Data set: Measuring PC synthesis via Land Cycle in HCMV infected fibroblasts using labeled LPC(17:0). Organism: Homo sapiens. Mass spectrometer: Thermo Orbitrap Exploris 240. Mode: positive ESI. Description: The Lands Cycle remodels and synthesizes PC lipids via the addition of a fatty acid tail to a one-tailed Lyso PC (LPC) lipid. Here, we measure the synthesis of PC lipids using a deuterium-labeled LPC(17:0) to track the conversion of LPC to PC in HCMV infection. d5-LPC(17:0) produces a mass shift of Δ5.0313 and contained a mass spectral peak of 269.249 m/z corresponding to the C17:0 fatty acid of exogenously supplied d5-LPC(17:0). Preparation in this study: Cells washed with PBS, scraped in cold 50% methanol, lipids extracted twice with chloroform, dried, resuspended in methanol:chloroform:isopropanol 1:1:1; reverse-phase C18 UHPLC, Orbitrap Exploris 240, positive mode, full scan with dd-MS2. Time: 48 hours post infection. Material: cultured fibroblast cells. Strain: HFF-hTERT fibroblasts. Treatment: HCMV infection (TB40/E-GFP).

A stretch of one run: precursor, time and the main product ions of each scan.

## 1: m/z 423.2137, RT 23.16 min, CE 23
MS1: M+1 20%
# Mass	Abundance %
66.0753	9
86.0077	9
134.0575	8
219.7947	10
318.0348	9
423.2135	100

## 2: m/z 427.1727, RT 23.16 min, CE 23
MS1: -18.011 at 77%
# Mass	Abundance %
107.9904	14
178.0411	13
274.0203	13
427.1717	100

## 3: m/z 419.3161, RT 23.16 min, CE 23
# Mass	Abundance %
71.8887	96
94.9019	95
230.1761	100
367.3111	87
393.9029	98
404.0021	94

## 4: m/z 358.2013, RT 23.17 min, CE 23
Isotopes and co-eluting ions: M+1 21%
# Mass	Abundance %
67.8361	93
79.8035	95
94.5805	98
119.1719	100

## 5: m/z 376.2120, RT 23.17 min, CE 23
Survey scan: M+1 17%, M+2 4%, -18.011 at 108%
# Mass	Abundance %
104.9612	93
105.1409	100
162.8966	76
283.9908	73
350.8065	83

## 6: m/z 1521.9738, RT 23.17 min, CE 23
# Mass	Abundance %
154.3213	12
220.7031	15
242.6976	12
373.8853	12
934.9623	14
1030.5811	14
1521.9672	100

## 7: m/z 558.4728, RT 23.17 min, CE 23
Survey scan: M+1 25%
# Mass	Abundance %
97.0590	100
103.9778	100
275.9343	95
352.0272	93

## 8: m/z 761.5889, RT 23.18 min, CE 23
# Mass	Abundance %
80.9478	38
117.8639	30
184.0731	70
187.9203	33
221.8973	31
239.0956	38
281.0520	67
284.9637	30
299.0622	100
300.0626	68
301.0594	52
354.3296	36
355.0711	51
356.0710	40
415.0410	30
417.0344	66
418.0351	39
430.0894	47
431.0892	40
432.0887	45
505.1075	58

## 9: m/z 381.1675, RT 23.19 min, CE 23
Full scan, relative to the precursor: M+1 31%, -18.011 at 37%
# Mass	Abundance %
54.8942	6
105.0005	6
267.2040	6
360.4358	5
381.1677	100

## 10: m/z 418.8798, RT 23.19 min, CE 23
# Mass	Abundance %
67.4221	91
90.7368	78
104.7388	89
109.2057	78
113.0816	75
120.5730	100
187.8872	92
190.5570	86
218.3927	82
282.9052	86

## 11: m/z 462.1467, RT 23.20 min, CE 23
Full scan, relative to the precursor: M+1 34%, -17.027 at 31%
# Mass	Abundance %
56.0476	82
59.9340	71
113.0666	83
217.2172	92
264.1005	83
319.1646	82
324.6935	100

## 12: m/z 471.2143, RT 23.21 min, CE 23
# Mass	Abundance %
60.9690	20
76.9543	21
88.9264	20
122.0767	22
195.0712	19
198.1512	18
208.1718	18
208.1869	22
294.1712	21
315.7292	19
471.2141	100

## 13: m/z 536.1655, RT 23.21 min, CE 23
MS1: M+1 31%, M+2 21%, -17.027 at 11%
# Mass	Abundance %
162.8608	17
281.0516	18
299.0612	100
312.8398	19
415.0357	37

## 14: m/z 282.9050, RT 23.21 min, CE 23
# Mass	Abundance %
73.0868	95
81.9513	97
181.0789	100
210.9659	96

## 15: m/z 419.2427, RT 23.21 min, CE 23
# Mass	Abundance %
55.9981	96
63.0558	95
80.9206	98
103.9306	86
228.9299	100

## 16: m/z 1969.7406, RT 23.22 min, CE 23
# Mass	Abundance %
153.6354	81
211.5594	90
214.2354	72
306.8479	85
345.7132	83
414.5688	76
1076.3040	85
1524.9423	99
1963.6771	100

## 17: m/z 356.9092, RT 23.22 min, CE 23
# Mass	Abundance %
102.0179	100
129.0713	87
212.2633	100
252.9297	94

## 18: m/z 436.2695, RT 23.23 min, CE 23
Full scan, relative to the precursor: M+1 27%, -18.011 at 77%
# Mass	Abundance %
79.0511	100
85.9713	85
112.1348	86
179.0943	85

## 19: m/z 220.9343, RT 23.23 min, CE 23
# Mass	Abundance %
82.1001	18
90.9765	100
127.1451	22
136.0390	16

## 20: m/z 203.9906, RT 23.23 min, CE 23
# Mass	Abundance %
74.9987	15
82.9041	15
203.9913	100

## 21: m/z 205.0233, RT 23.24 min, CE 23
# Mass	Abundance %
54.9176	14
88.9781	24
190.0384	14
205.0232	100

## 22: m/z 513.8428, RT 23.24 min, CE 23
# Mass	Abundance %
78.0880	89
161.0406	87
243.2411	87
249.1350	100
305.2243	96
341.8228	84

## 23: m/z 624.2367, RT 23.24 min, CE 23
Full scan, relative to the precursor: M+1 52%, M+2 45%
# Mass	Abundance %
83.9595	77
94.8855	85
196.8999	64
209.1560	69
221.0855	84
239.0950	71
295.1041	93
369.0291	67
369.1231	100

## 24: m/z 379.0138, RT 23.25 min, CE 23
# Mass	Abundance %
57.2236	93
72.2648	83
83.0656	92
106.7892	100
138.4874	84
173.5321	88
293.5626	92
336.3635	94

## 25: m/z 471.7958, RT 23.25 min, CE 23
# Mass	Abundance %
59.9845	88
146.8922	100
225.1857	96

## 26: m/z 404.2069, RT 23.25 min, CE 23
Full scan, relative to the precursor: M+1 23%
# Mass	Abundance %
54.0315	84
66.0182	96
66.9787	93
289.8036	94
398.1606	100

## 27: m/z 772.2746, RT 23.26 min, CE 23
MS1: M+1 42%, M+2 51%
# Mass	Abundance %
209.1178	64
223.9174	68
295.1033	100
571.8126	75

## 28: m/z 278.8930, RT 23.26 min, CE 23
# Mass	Abundance %
60.0737	100
203.0711	85
233.9518	98
251.1833	85

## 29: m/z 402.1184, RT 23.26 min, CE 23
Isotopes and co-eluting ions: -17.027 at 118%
# Mass	Abundance %
51.0077	83
93.0830	78
204.0267	100
307.2587	86
363.7193	78

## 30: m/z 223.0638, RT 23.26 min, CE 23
# Mass	Abundance %
55.2877	10
119.4081	11
145.6867	10
153.2194	10
197.6536	11
218.6256	12
223.0637	100

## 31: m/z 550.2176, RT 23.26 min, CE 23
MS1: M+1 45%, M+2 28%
# Mass	Abundance %
91.9226	86
224.8815	90
352.9455	81
389.4353	83
392.0466	82
408.4842	92
490.1065	100
512.3159	94

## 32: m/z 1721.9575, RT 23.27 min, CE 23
# Mass	Abundance %
156.8542	22
160.4619	19
168.7544	21
170.3953	22
173.3854	19
202.0889	39
223.1350	19
233.3826	22
457.8017	21
470.3191	21
499.4227	22
566.9892	22
1721.9521	100

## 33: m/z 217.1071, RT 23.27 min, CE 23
# Mass	Abundance %
66.0880	25
79.0492	20
103.8903	21
155.0702	47
171.1618	20
202.0657	30
217.1063	100

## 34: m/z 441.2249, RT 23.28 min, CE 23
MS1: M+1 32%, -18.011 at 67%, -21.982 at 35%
# Mass	Abundance %
50.0238	4
53.0658	4
416.1103	5
441.2240	100

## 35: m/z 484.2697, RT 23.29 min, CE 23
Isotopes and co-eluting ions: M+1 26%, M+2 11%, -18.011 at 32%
# Mass	Abundance %
83.8953	56
126.0471	47
191.9194	53
427.7411	55
484.2765	100

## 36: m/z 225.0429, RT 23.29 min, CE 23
# Mass	Abundance %
58.0761	27
58.0779	26
112.0040	27
218.8795	29
225.0428	100

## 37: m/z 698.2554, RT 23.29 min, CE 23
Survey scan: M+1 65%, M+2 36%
# Mass	Abundance %
80.9775	40
147.8651	37
194.9387	38
221.0846	65
239.0945	90
261.1267	37
295.1036	100
324.3307	34
332.9319	34
369.1224	93
391.1665	44
409.3104	43
509.2071	44
629.8523	38

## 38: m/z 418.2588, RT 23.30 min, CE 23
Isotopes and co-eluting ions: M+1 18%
# Mass	Abundance %
66.2836	52
78.5938	43
79.4571	49
103.5835	45
145.3928	52
172.0653	47
179.2657	48
181.4920	52
200.5598	52
202.0890	100
228.6303	51
350.8930	51

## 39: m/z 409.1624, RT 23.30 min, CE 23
# Mass	Abundance %
71.0371	17
73.0882	18
73.9093	17
82.9115	18
85.0533	20
202.0656	31
260.0026	19
282.7283	18
409.1620	100

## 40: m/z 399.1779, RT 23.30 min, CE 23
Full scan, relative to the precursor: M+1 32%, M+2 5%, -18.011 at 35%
# Mass	Abundance %
53.7847	2
61.6509	2
62.2062	2
157.2787	2
166.2114	2
179.5007	2
183.3309	2
206.8659	2
399.1775	100

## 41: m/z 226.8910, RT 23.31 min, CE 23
# Mass	Abundance %
58.9570	43
63.5588	42
85.2548	49
95.8200	43
100.1871	47
106.8520	44
120.4480	45
166.2737	40
175.2898	43
213.5014	52
226.8908	100

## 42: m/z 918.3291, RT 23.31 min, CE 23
# Mass	Abundance %
251.8480	59
275.7947	63
280.7863	60
325.1147	100
440.1904	61
476.4247	66
483.5126	61
664.1899	65
670.0284	67
809.6545	73
912.5468	62

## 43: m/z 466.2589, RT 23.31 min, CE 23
# Mass	Abundance %
108.8893	85
197.2024	81
304.0488	89
304.9043	76
322.2464	90
406.0772	81
408.4572	100

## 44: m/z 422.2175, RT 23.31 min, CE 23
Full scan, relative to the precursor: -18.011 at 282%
# Mass	Abundance %
97.9619	86
100.0639	91
128.0494	85
234.8957	84
258.9225	99
403.8834	100

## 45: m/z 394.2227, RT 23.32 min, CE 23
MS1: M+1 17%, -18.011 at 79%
# Mass	Abundance %
74.0508	95
103.0820	100
144.0449	82
149.1868	79
217.8368	86
282.3095	94

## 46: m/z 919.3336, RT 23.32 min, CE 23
# Mass	Abundance %
253.0966	83
326.9066	87
372.8288	81
397.4910	85
429.8835	100
845.4605	98

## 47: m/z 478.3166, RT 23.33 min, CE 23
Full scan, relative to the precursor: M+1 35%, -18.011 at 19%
# Mass	Abundance %
63.9614	68
79.0323	60
90.1117	63
103.1035	60
118.0599	55
193.0831	58
202.0658	100
240.9027	58
315.2014	58
407.1149	59
467.4561	71

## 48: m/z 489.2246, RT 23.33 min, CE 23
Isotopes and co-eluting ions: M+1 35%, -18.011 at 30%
# Mass	Abundance %
61.9761	7
108.0980	6
163.2010	8
355.3624	6
489.2245	100

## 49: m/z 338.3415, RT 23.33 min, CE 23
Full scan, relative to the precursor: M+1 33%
# Mass	Abundance %
88.9783	24
127.9073	23
156.9786	29
178.0595	24
198.9289	22
263.2013	22
338.3416	100

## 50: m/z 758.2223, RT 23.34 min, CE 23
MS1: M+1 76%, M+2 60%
# Mass	Abundance %
80.9478	4
88.9781	3
107.9669	5
149.0453	9
165.1722	3
167.0555	7
184.0734	4
202.0890	5
221.0846	11
225.0435	7
239.0946	21
281.0507	24
295.1041	7
299.0617	100
341.0183	10
355.0701	39
359.0283	39
415.0364	39
429.0884	50
503.1077	55
619.0488	4
643.3989	3

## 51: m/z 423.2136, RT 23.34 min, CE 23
# Mass	Abundance %
88.0667	7
93.9867	7
96.0056	9
118.1200	9
125.1488	8
162.8167	9
423.2135	100

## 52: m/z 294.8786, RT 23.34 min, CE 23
# Mass	Abundance %
78.0260	32
90.0910	33
99.9349	31
104.0219	33
164.9207	100
174.8713	30
202.0658	55
203.0708	27
224.0591	31
225.0425	45
292.0931	31

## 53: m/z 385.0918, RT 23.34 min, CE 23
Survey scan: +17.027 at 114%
# Mass	Abundance %
50.9519	10
54.9171	11
57.0890	10
73.9870	11
82.0011	10
175.9941	11
211.1659	12
231.0913	10
272.9488	10
385.0920	100

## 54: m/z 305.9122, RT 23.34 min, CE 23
# Mass	Abundance %
58.5396	87
62.4049	90
103.8384	95
105.8808	100
106.2847	89
184.9949	90

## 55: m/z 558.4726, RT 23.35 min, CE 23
# Mass	Abundance %
62.6119	93
77.2558	98
90.3291	94
94.3472	93
104.9495	95
138.5489	87
141.4891	87
178.1666	96
295.6469	100
472.5678	94

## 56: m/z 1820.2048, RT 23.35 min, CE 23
# Mass	Abundance %
151.1400	83
167.9633	78
199.2226	81
249.7243	77
317.7085	75
349.8902	89
372.0375	90
403.1193	81
414.3043	82
432.9608	79
476.9030	90
586.9573	100
878.2349	96

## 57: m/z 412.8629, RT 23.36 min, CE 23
# Mass	Abundance %
75.0953	81
190.2154	79
282.9043	100
285.3087	75
361.1175	73

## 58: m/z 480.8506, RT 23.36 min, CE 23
# Mass	Abundance %
55.0361	89
82.1332	69
142.8019	72
143.6140	73
282.9047	100
396.7959	83

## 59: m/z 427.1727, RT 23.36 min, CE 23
# Mass	Abundance %
79.0428	14
171.7919	15
176.1553	16
215.0468	14
225.8678	17
237.8743	13
248.8655	16
382.4231	14
427.1726	100

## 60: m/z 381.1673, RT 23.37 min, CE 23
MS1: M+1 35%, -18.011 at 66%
# Mass	Abundance %
84.9798	5
103.9039	5
208.9090	5
381.1665	100

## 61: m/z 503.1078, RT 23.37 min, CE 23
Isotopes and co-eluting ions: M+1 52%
# Mass	Abundance %
59.0124	20
60.0060	22
65.8912	20
76.0680	22
77.0004	19
81.0763	21
179.1946	24
197.1941	21
281.0502	45
299.0616	100
359.0278	31
381.9780	21
396.8871	21
415.0364	76
440.3749	24

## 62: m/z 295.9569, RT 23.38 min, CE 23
# Mass	Abundance %
53.4979	77
55.4864	73
62.8246	74
75.6296	100
76.3250	79
86.4210	87
168.8581	83
181.6522	69
250.6653	79

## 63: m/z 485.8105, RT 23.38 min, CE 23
# Mass	Abundance %
68.0933	82
224.9599	96
316.2322	88
345.3822	81
462.9656	81
468.1817	100
